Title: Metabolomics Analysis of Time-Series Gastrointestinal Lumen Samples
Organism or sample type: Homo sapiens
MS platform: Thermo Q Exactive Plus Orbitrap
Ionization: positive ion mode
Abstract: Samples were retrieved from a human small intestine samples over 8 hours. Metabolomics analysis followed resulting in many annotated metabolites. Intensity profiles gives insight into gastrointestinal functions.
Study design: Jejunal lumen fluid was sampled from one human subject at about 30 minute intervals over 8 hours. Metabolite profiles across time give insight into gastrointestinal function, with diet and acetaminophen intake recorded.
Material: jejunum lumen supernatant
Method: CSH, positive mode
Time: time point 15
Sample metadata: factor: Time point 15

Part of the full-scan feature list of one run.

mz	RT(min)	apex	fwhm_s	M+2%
216.9236	3.16	3.2e5	5	-
429.2419	3.16	1.6e5	4	-
466.8869	3.16	1.5e5	4	-
435.3233	3.16	1.4e5	4	-
424.8984	3.16	1.3e5	5	-
507.3337	3.16	1.2e5	2	-
149.0239	3.17	7.3e5	10	-
187.0624	3.17	2.4e5	7	-
420.8865	3.17	1.8e5	5	-
352.8991	3.17	1.6e5	5	-
294.9402	3.17	1.4e5	6	-
472.9042	3.17	1.2e5	5	-
135.1021	3.17	6.5e5	8	-
198.1967	3.17	1.4e5	3	-
450.3595	3.17	1.2e5	3	-
356.2808	3.18	8.0e5	2	-
249.1858	3.18	6.2e5	2	-
557.2698	3.19	6.6e5	2	-
519.3727	3.19	5.8e5	2	-
363.2542	3.19	5.5e5	4	-
561.4200	3.19	5.4e5	2	-
341.2700	3.19	3.2e5	2	-
496.2973	3.19	2.1e5	2	-
683.2151	3.19	1.7e5	4	-
214.0640	3.19	1.5e5	7	-
186.2224	3.19	1.2e5	5	-
491.3416	3.20	3.6e5	2	-
460.3458	3.20	2.9e5	3	-
506.2724	3.20	2.9e5	3	-
844.5991	3.20	2.3e5	2	-
224.2015	3.20	2.2e5	99	-
608.4179	3.20	1.9e5	2	-
265.2537	3.20	5.5e5	3	-
443.3499	3.20	4.0e5	3	-
551.2528	3.20	3.9e5	4	-
210.1107	3.20	2.3e5	2	-
298.2753	3.20	2.1e5	5	-
877.5574	3.20	1.8e5	2	-
266.2568	3.20	1.8e5	1	-
1225.8908	3.21	6.7e5	3	24
465.3011	3.21	5.8e5	3	-
142.9968	3.21	3.0e5	98	-
491.2877	3.21	2.6e5	3	-
840.6410	3.21	2.5e5	3	-
200.1928	3.21	2.5e5	6	-
232.1147	3.21	1.2e5	5	-
236.1685	3.22	6.9e5	4	-
198.1775	3.22	3.0e5	35	-
304.1780	3.22	1.9e5	4	-
1647.1776	3.22	1.9e5	2	-
619.2401	3.23	1.8e5	5	-
1224.8917	3.23	1.5e5	3	-
159.0272	3.23	1.4e5	22	-
472.4016	3.23	3.5e5	1	-
350.2554	3.23	2.8e5	12	-
492.3343	3.23	1.4e5	1	-
811.5730	3.24	4.1e5	3	-
288.9233	3.25	3.4e5	3	-
429.2419	3.25	3.3e5	2	-
362.9278	3.25	2.4e5	2	-
220.9352	3.25	2.0e5	2	-
158.9647	3.25	1.9e5	4	-
430.9154	3.25	1.9e5	2	-
341.3177	3.25	1.8e5	3	-
356.9109	3.25	1.6e5	2	-
352.8990	3.25	1.4e5	2	-
172.2066	3.25	1.2e5	3	-
438.3501	3.26	6.1e5	3	-
216.9236	3.26	2.6e5	3	-
343.3334	3.26	2.0e5	3	-
196.1803	3.26	1.6e5	7	-
301.1956	3.26	1.4e5	4	-
283.2758	3.26	1.4e5	3	-
180.1026	3.27	1.5e5	14	-
310.3116	3.27	5.3e5	3	-
457.1866	3.27	2.3e5	2	-
214.0679	3.27	1.8e5	7	-
457.2887	3.27	1.5e5	2	-
332.2937	3.28	4.7e5	2	-
425.3065	3.28	3.5e5	2	-
570.4027	3.28	2.4e5	2	-
607.3607	3.28	2.4e5	2	-
518.3238	3.28	1.3e5	3	-
585.3784	3.29	6.8e5	2	-
218.1522	3.29	3.3e5	3	-
580.4233	3.29	2.4e5	2	-
187.0583	3.29	2.3e5	12	-
220.1680	3.29	2.3e5	3	-
369.3531	3.29	2.2e5	2	-
620.4545	3.29	2.1e5	3	-
265.2537	3.29	1.6e5	3	-
214.1164	3.29	1.6e5	5	-
164.9212	3.29	1.4e5	3	-
158.0354	3.29	1.2e5	4	-
391.3092	3.29	1.2e5	3	-
609.4855	3.30	7.8e5	3	-
282.2803	3.30	7.7e5	3	-
379.2835	3.30	7.1e5	3	-
367.2171	3.30	6.9e5	2	-
280.2647	3.30	6.9e5	11	-
378.2104	3.30	6.0e5	2	66
125.9867	3.30	5.4e5	2	-
367.2832	3.30	4.1e5	3	-
353.2676	3.30	3.3e5	3	-
582.3789	3.30	3.2e5	3	-
447.3467	3.30	2.9e5	4	-
167.0135	3.30	2.9e5	2	-
655.4887	3.30	2.9e5	3	-
390.2808	3.30	2.8e5	2	-
300.2908	3.30	2.2e5	3	-
604.3602	3.30	2.2e5	2	-
804.4841	3.30	2.1e5	2	-
396.2338	3.30	2.0e5	3	-
408.2436	3.30	2.0e5	2	-
167.0347	3.30	1.9e5	6	-
687.4213	3.30	1.9e5	2	-
145.0177	3.30	1.8e5	2	-
382.2062	3.30	1.8e5	2	-
357.1483	3.30	1.7e5	2	-
294.2441	3.30	1.6e5	6	-
297.2631	3.30	1.6e5	5	-
496.3416	3.30	1.5e5	2	-
777.5480	3.30	1.5e5	2	-
500.3241	3.30	1.5e5	3	-
346.2605	3.30	1.4e5	2	-
163.0283	3.30	1.4e5	2	-
394.2945	3.30	1.4e5	6	-
320.2574	3.30	7.2e5	4	-
357.3376	3.30	7.2e5	2	-
395.2159	3.30	6.1e5	3	-
279.3057	3.30	5.5e5	2	-
402.3957	3.30	5.2e5	3	-
389.1990	3.30	4.8e5	4	-
210.1108	3.30	4.4e5	4	-
336.2522	3.30	4.1e5	5	-
494.3624	3.30	3.1e5	2	-
318.2418	3.30	3.0e5	4	-
481.3673	3.30	2.9e5	3	-
283.2645	3.30	2.4e5	2	-
782.5026	3.30	2.4e5	2	-
343.2024	3.30	2.3e5	3	-
391.3159	3.30	2.3e5	5	-
760.5203	3.30	2.1e5	1	-
503.3725	3.30	2.0e5	2	-
352.2473	3.30	1.9e5	4	-
339.3274	3.30	1.8e5	1	-
625.4510	3.30	1.8e5	2	-
196.0955	3.30	1.7e5	4	-
360.3244	3.30	1.7e5	3	-
405.1715	3.30	1.6e5	3	-
334.2365	3.30	1.5e5	4	-
121.0289	3.30	1.5e5	7	-
302.2466	3.30	1.5e5	3	-
371.1642	3.30	1.5e5	2	-
673.4561	3.30	1.4e5	2	-
476.4117	3.30	1.4e5	3	-
280.1636	3.30	1.3e5	4	-
463.2037	3.30	1.3e5	2	-
143.9973	3.30	1.3e5	1	-
572.3638	3.30	1.3e5	2	-
489.3146	3.31	6.5e5	2	-
407.3146	3.31	4.6e5	2	-
372.3206	3.31	1.9e5	4	-
401.3751	3.31	1.3e5	3	-
975.7827	3.32	7.8e5	1	-
721.5615	3.32	4.0e5	3	-
685.5379	3.32	3.7e5	1	-
397.2730	3.32	2.5e5	2	-
506.3413	3.32	2.1e5	2	-
576.4201	3.32	1.9e5	1	-
407.3686	3.32	1.6e5	3	-
560.4074	3.32	1.3e5	1	-
693.4385	3.32	1.2e5	3	-
497.3622	3.32	1.2e5	2	-
359.3173	3.33	6.3e5	2	-
376.3436	3.33	3.7e5	2	-
739.6089	3.33	3.6e5	2	-
534.3724	3.33	2.6e5	2	-
341.3066	3.33	2.3e5	3	-
295.3007	3.33	2.2e5	2	-
457.1867	3.33	2.0e5	2	-
590.4350	3.33	1.7e5	2	-
312.3274	3.33	1.6e5	2	-
315.2113	3.33	1.4e5	3	-
415.2132	3.33	1.4e5	5	-
298.3117	3.33	1.3e5	2	-
400.3801	3.33	1.3e5	2	-
210.0592	3.33	1.3e5	5	-
214.0363	3.34	4.4e5	8	-
504.4432	3.34	1.4e5	2	-
214.1460	3.34	6.0e5	7	-
343.3333	3.34	2.5e5	12	-
596.4182	3.34	2.4e5	3	-
197.1682	3.34	1.3e5	12	-
142.0044	3.35	3.5e5	11	-
196.1805	3.35	1.7e5	13	-
198.1967	3.35	1.5e5	4	-
214.1131	3.37	1.9e5	10	-
459.4176	3.37	1.6e5	2	-
565.3721	3.37	1.4e5	2	-
135.1021	3.37	6.1e5	5	-
628.1977	3.37	5.0e5	2	54
336.3276	3.37	3.4e5	3	-
301.1956	3.37	2.1e5	11	-
218.9207	3.37	1.8e5	10	-
256.2282	3.37	1.2e5	2	-
407.3148	3.39	4.6e5	2	-
1006.7231	3.39	1.4e5	2	-
458.4223	3.39	1.3e5	5	-
310.3116	3.40	2.3e5	2	-
217.1058	3.40	1.4e5	4	-
214.0641	3.40	1.6e5	7	-
131.1629	3.41	5.0e5	8	-
214.0711	3.41	2.9e5	28	-
278.8944	3.41	1.9e5	10	-
925.5241	3.42	2.9e5	6	-
947.5066	3.42	1.5e5	5	-
225.2101	3.42	1.2e5	8	-
481.3674	3.42	1.2e5	2	-
196.1812	3.43	1.7e5	5	-
198.1971	3.43	1.4e5	7	-
350.3067	3.44	6.2e5	2	-
214.0678	3.44	1.5e5	4	-
701.6217	3.45	2.6e5	2	-
214.1496	3.46	6.2e5	6	-
459.4172	3.46	2.3e5	2	-
368.4265	3.46	1.2e5	2	-
620.4548	3.46	1.2e5	3	-
196.1621	3.46	1.2e5	11	-
214.0302	3.47	4.5e5	3	-
533.3833	3.48	1.6e5	3	-
196.1599	3.48	1.5e5	12	-
430.9154	3.49	3.1e5	10	-
352.8990	3.49	2.0e5	10	-
488.8742	3.49	1.3e5	4	-
528.4281	3.49	1.2e5	2	-
449.3389	3.49	7.9e5	4	-
183.1945	3.49	1.3e5	3	-
819.5203	3.50	4.0e5	1	-
209.0816	3.50	2.5e5	4	-
549.2435	3.50	2.3e5	3	-
121.0288	3.51	7.8e5	3	-
481.2558	3.51	4.7e5	3	-
261.1496	3.51	4.2e5	2	-
123.0992	3.51	2.4e5	3	-
159.0273	3.51	1.2e5	16	-
214.0328	3.52	6.9e5	54	-
637.3714	3.52	3.6e5	2	-
450.3423	3.52	2.4e5	4	-
191.0711	3.52	2.3e5	3	-
140.9978	3.52	1.2e5	2	-
214.1061	3.52	4.6e5	42	-
454.2947	3.52	2.9e5	2	-
615.3891	3.52	2.2e5	2	-
783.5779	3.53	6.3e5	3	-
394.3031	3.54	8.0e5	2	-
444.4062	3.54	2.3e5	2	-
409.2730	3.54	1.9e5	2	-
259.1916	3.54	1.8e5	1	-
402.3593	3.54	1.2e5	2	-
447.4325	3.56	5.6e5	2	-
658.4445	3.56	2.3e5	3	-
405.3856	3.57	5.3e5	2	-
461.4481	3.57	3.9e5	2	-
131.1629	3.58	5.5e5	22	-
762.5361	3.58	1.2e5	3	-
395.3146	3.58	2.1e5	2	-
478.1799	3.58	1.2e5	2	-
490.4276	3.59	2.7e5	3	-
198.1963	3.59	1.4e5	5	-
213.2281	3.60	1.5e5	3	-
534.8745	3.60	1.2e5	9	-
214.1500	3.61	5.4e5	2	-
142.0044	3.61	2.9e5	6	-
214.0706	3.61	2.7e5	9	-
738.5100	3.62	3.5e5	3	-
488.4483	3.62	3.3e5	2	-
466.3764	3.62	1.8e5	3	-
407.3687	3.62	1.6e5	2	-
481.3669	3.62	1.4e5	5	-
425.3793	3.62	1.3e5	3	-
214.1131	3.63	1.6e5	7	-
135.1021	3.64	6.5e5	13	-
196.1621	3.64	1.6e5	10	-
225.1969	3.65	1.3e5	8	-
414.8699	3.65	1.2e5	7	-
466.8868	3.65	1.2e5	10	-
368.4264	3.65	6.0e5	3	-
214.1061	3.65	3.8e5	6	-
472.9038	3.65	1.9e5	10	-
214.0645	3.65	1.6e5	8	-
449.3247	3.65	1.4e5	3	-
540.8916	3.66	1.7e5	10	-
488.8742	3.66	1.4e5	12	-
430.9154	3.68	3.5e5	13	-
356.9107	3.68	2.5e5	13	-
424.8983	3.68	1.7e5	11	-
214.1504	3.68	5.2e5	4	-
142.0043	3.68	3.6e5	4	-
198.1775	3.68	2.8e5	4	-
407.3511	3.69	5.1e5	3	-
430.4271	3.69	5.1e5	3	-
597.4149	3.69	2.8e5	3	-
420.8866	3.69	2.2e5	12	-
198.1967	3.69	1.3e5	7	-
225.2101	3.70	1.5e5	11	-
214.0361	3.71	5.0e5	5	-
346.8821	3.71	1.3e5	3	-
158.1910	3.71	1.2e5	5	-
312.3273	3.72	5.5e5	3	-
142.0043	3.72	2.9e5	2	-
214.0714	3.72	2.3e5	6	-
786.5342	3.72	1.5e5	3	-
808.5166	3.72	1.3e5	2	-
359.3283	3.73	1.9e5	2	-
624.4495	3.73	1.8e5	3	-
427.3699	3.74	1.3e5	7	-
504.3620	3.75	4.7e5	3	-
489.3147	3.75	4.1e5	2	-
158.9647	3.75	3.5e5	6	-
210.1107	3.75	3.2e5	3	-
576.4201	3.75	2.8e5	2	-
590.4359	3.75	2.6e5	2	-
336.2522	3.75	2.5e5	4	-
486.4324	3.75	2.5e5	3	-
506.3418	3.75	2.2e5	2	-
534.3727	3.75	2.0e5	2	-
614.4110	3.75	1.3e5	5	-
381.2997	3.75	1.2e5	2	-
476.3307	3.75	6.9e5	3	-
546.4093	3.75	5.5e5	3	-
560.4250	3.75	4.5e5	3	-
459.3041	3.75	4.4e5	3	-
142.0042	3.75	3.7e5	2	-
320.2573	3.75	3.1e5	15	-
428.3127	3.75	2.6e5	2	-
218.9207	3.75	2.4e5	18	-
459.2025	3.75	2.3e5	3	-
298.2752	3.75	2.0e5	10	-
329.2439	3.75	1.9e5	2	-
439.4638	3.75	1.9e5	3	-
167.0347	3.75	1.7e5	5	-
294.2440	3.75	1.6e5	3	-
297.2629	3.75	1.6e5	2	-
463.3564	3.75	1.6e5	2	-
423.3639	3.75	1.4e5	2	-
355.3696	3.75	1.2e5	2	-
729.5307	3.76	3.1e5	3	16
282.2803	3.76	3.1e5	6	-
321.3162	3.76	2.8e5	2	-
376.2988	3.76	2.7e5	3	-
396.3965	3.76	2.1e5	3	-
318.2417	3.76	1.8e5	5	-
391.2561	3.76	1.7e5	6	-
755.5628	3.76	1.5e5	2	-
425.4481	3.76	1.5e5	3	-
196.0954	3.76	1.5e5	2	-
218.1522	3.76	1.4e5	4	-
281.2680	3.76	1.3e5	5	-
527.1901	3.76	1.2e5	4	-
702.2159	3.77	5.2e5	2	44
214.0633	3.78	1.5e5	7	-
461.3643	3.78	1.2e5	2	-
419.3509	3.80	3.2e5	3	-
151.0971	3.80	2.1e5	65	-
435.3233	3.81	7.3e5	11	-
319.3371	3.81	2.2e5	3	-
439.3533	3.81	1.2e5	2	-
781.5793	3.81	6.8e5	3	-
764.5519	3.81	4.0e5	3	-
214.0679	3.81	1.9e5	2	-
786.5335	3.81	1.8e5	3	-
808.5165	3.81	1.8e5	3	-
196.1807	3.82	1.9e5	6	-
746.5415	3.82	1.6e5	4	-
464.2845	3.82	1.3e5	2	-
315.2112	3.82	1.2e5	4	-
391.3158	3.82	1.2e5	4	-
214.0747	3.83	5.0e5	45	-
337.2749	3.83	3.6e5	3	-
444.4067	3.83	1.3e5	3	-
142.0043	3.85	3.4e5	6	-
214.1096	3.85	2.9e5	44	-
415.2741	3.85	2.4e5	16	-
409.3304	3.85	1.5e5	2	-
472.9041	3.85	1.2e5	4	-
585.4151	3.86	5.1e5	3	-
449.3390	3.86	2.9e5	9	-
436.3292	3.86	2.6e5	5	-
803.5466	3.86	2.5e5	6	-
747.5906	3.86	2.2e5	3	-
997.6991	3.86	2.1e5	4	-
992.7439	3.86	2.0e5	5	-
714.5097	3.86	2.0e5	3	-
225.2101	3.87	1.3e5	4	-
131.1629	3.88	6.6e5	6	-
196.1797	3.88	1.8e5	15	-
306.2803	3.88	7.5e5	3	-
502.3465	3.88	3.4e5	3	-
757.5519	3.88	2.7e5	3	-
